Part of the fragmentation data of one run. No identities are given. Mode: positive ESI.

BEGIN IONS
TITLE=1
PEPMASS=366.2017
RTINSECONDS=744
88.1129 75
201.0460 10
279.0932 100
366.2000 38
END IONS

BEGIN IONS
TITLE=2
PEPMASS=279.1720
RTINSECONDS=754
88.1134 35
98.9762 100
149.0230 94
158.0125 5
158.9965 48
159.0327 79
201.0464 36
205.0853 11
219.0540 24
219.0901 21
END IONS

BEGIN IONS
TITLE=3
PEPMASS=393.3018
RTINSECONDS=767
71.0876 5
149.0234 100
150.0267 95
151.0284 60
167.0341 12
168.0369 13
169.0385 9
280.1626 8
281.1659 13
END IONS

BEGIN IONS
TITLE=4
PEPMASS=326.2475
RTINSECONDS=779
88.1129 100
89.1165 8
102.1292 4
239.1490 10
265.9566 6
265.9899 4
309.2274 11
326.2453 95
END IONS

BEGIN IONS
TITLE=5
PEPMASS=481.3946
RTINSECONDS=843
88.1131 51
89.1160 24
90.1206 3
394.2387 4
413.2668 19
481.3960 100
END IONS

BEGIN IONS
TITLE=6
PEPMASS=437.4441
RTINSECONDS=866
88.1135 100
149.0232 25
150.0267 10
350.2166 8
350.3422 11
377.1942 12
377.2472 18
392.2882 35
420.3256 7
437.4459 82
END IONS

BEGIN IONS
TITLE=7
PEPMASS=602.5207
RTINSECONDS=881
88.1133 38
602.5158 100
END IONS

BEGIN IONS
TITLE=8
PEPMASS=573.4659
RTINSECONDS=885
59.0632 19
88.1123 1
490.2310 1
490.2756 2
513.1633 1
513.1928 3
513.2542 2
538.3198 1
556.4207 3
573.4648 100
END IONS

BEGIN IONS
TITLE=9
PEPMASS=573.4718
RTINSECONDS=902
59.0637 100
384.3182 16
415.2664 21
437.2073 16
513.1867 16
513.2437 32
522.2954 29
538.3271 18
538.4854 14
556.4319 29
END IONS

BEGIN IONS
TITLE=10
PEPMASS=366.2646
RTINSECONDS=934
88.1132 62
201.0458 10
279.0932 100
366.2667 23
END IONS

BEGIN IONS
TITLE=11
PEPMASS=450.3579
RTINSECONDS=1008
59.0632 100
60.0650 11
60.0835 12
88.1135 15
102.1290 8
149.0233 5
363.2078 4
365.1035 6
391.2848 10
433.1401 4
END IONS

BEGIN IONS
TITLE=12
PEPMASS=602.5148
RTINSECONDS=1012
88.1132 41
384.3185 2
542.8199 2
585.4408 2
602.5169 100
END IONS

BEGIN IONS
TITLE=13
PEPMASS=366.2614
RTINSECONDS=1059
88.1132 61
201.0464 10
279.0930 100
331.2522 4
366.2617 21
END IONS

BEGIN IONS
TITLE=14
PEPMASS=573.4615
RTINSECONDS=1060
59.0633 20
356.2913 2
412.3473 2
413.2712 2
440.3835 2
453.1821 3
455.2273 2
513.1812 2
513.2140 2
573.4632 100
END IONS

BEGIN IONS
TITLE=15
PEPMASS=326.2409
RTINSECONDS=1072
84.0817 5
88.1133 100
89.1167 6
164.9198 7
239.1438 17
267.1361 4
309.1909 4
309.2278 20
326.2458 97
END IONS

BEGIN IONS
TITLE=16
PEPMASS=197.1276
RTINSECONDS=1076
113.0347 100
113.0570 18
141.0677 14
141.0932 11
152.9278 11
155.0532 37
155.0813 84
155.1068 11
155.1244 11
179.1199 24
END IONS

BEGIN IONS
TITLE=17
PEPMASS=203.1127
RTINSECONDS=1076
82.9996 100
101.0101 72
102.0954 16
111.0036 11
125.0259 18
128.9525 9
143.0184 26
143.0546 85
144.0881 13
203.1149 19
END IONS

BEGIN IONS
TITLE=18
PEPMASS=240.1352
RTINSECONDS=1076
85.0412 17
127.0853 46
149.0222 4
153.1103 5
154.0956 5
156.0830 5
180.9765 7
198.0838 5
223.0931 4
240.1349 100
END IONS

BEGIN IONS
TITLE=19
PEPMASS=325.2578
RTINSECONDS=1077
88.1140 88
139.0140 12
208.1719 20
223.1114 20
224.1057 11
238.1561 16
280.8975 12
283.1705 16
307.1953 14
325.2604 100
END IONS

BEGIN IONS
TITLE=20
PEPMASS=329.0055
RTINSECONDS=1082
98.9853 78
174.9917 41
176.9894 22
242.1493 14
251.0008 14
252.9969 33
253.0117 5
270.1492 6
312.1827 7
329.0043 100
END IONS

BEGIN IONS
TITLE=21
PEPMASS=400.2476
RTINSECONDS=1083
74.0997 5
88.0777 7
88.1131 100
102.1285 4
256.9661 6
271.1521 6
339.9656 12
355.1102 4
400.2462 70
END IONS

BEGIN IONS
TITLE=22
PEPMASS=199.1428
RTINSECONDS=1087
98.9765 61
115.0510 9
116.9470 7
129.1017 9
138.9637 8
140.0010 12
157.0986 47
157.9728 32
158.0126 35
199.1439 100
END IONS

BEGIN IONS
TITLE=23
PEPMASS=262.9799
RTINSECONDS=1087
82.9995 42
101.0092 70
101.9503 7
104.9936 20
143.0189 56
143.0558 100
203.0406 11
203.0773 47
203.1125 69
262.9815 47
END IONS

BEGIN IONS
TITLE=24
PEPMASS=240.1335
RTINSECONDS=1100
85.0411 19
127.0866 55
149.0205 4
153.1018 4
180.9772 10
195.1205 7
198.0907 7
198.1227 7
223.1174 4
240.1363 100
END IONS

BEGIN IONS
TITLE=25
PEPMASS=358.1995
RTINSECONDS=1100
98.9776 4
256.9646 86
297.9905 5
313.1432 6
341.0944 100
358.2025 15
END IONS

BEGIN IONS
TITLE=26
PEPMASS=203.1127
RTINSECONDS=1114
82.9990 100
101.0092 79
101.9528 7
102.0912 5
125.0248 5
143.0188 29
143.0553 100
161.0650 5
173.1057 7
203.1121 37
END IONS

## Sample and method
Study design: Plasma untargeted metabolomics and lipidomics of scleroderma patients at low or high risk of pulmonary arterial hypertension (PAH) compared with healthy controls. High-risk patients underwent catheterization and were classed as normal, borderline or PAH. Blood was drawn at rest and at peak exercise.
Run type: pooled QC
Method: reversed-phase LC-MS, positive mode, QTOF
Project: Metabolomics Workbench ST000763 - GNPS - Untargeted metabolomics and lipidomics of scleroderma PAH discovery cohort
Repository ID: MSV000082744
